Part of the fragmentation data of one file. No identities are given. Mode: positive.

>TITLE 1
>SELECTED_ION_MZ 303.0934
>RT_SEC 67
- 61.0113 (356)
- 62.0192 (728)
- 63.0224 (191)
- 71.9299 (97)
- 95.0858 (999)
- 96.0893 (74)
- 98.9757 (143)
- 137.0119 (110)
- 165.0066 (348)
- 176.9893 (355)
- 179.9535 (77)
- 180.9557 (79)
- 183.0174 (166)
- 194.9996 (309)
- 223.9434 (299)
- 224.9119 (232)
- 224.9458 (769)
- 225.0098 (325)
- 234.0842 (91)
- 237.0099 (236)
- 241.9538 (88)
- 242.9557 (162)
- 255.0036 (101)

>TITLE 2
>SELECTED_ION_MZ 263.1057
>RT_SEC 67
- 211.1691 (409)
- 229.1798 (860)
- 263.1057 (999)

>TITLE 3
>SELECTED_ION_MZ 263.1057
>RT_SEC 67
- 79.0219 (741)
- 224.0985 (999)

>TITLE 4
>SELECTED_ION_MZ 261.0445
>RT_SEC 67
- 79.0217 (605)
- 92.0259 (130)
- 98.9756 (200)
- 116.9861 (170)
- 119.0488 (146)
- 147.0441 (999)
- 154.9466 (233)
- 156.9633 (187)
- 172.9577 (236)
- 176.9889 (327)
- 184.9392 (150)
- 192.9619 (509)
- 193.9703 (239)
- 194.9996 (468)
- 196.9562 (163)
- 200.9523 (190)
- 237.0103 (161)
- 237.9602 (277)

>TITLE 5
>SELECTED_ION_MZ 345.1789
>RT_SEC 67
- 295.1802 (999)
- 296.1831 (222)

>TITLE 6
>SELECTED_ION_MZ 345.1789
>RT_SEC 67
- 168.1015 (85)
- 223.1219 (60)
- 236.1048 (45)
- 279.1494 (60)
- 297.1594 (999)
- 309.1567 (52)
- 327.1695 (161)
- 345.1779 (734)

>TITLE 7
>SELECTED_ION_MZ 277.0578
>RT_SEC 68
- 79.0218 (999)
- 271.0479 (121)

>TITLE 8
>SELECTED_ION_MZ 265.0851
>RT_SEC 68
- 265.0851 (999)

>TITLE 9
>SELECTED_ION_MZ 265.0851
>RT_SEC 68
- 62.0191 (754)
- 79.0217 (617)
- 92.0281 (834)
- 142.9503 (999)
- 191.0393 (645)
- 200.0449 (623)
- 204.9503 (461)
- 204.9664 (436)
- 226.0778 (465)

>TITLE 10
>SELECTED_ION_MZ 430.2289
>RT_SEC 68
- 265.0851 (562)
- 430.2289 (999)

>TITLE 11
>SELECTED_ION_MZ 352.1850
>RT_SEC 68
- 350.2061 (444)
- 352.1852 (999)

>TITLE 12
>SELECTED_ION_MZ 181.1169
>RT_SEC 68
- 181.1169 (999)
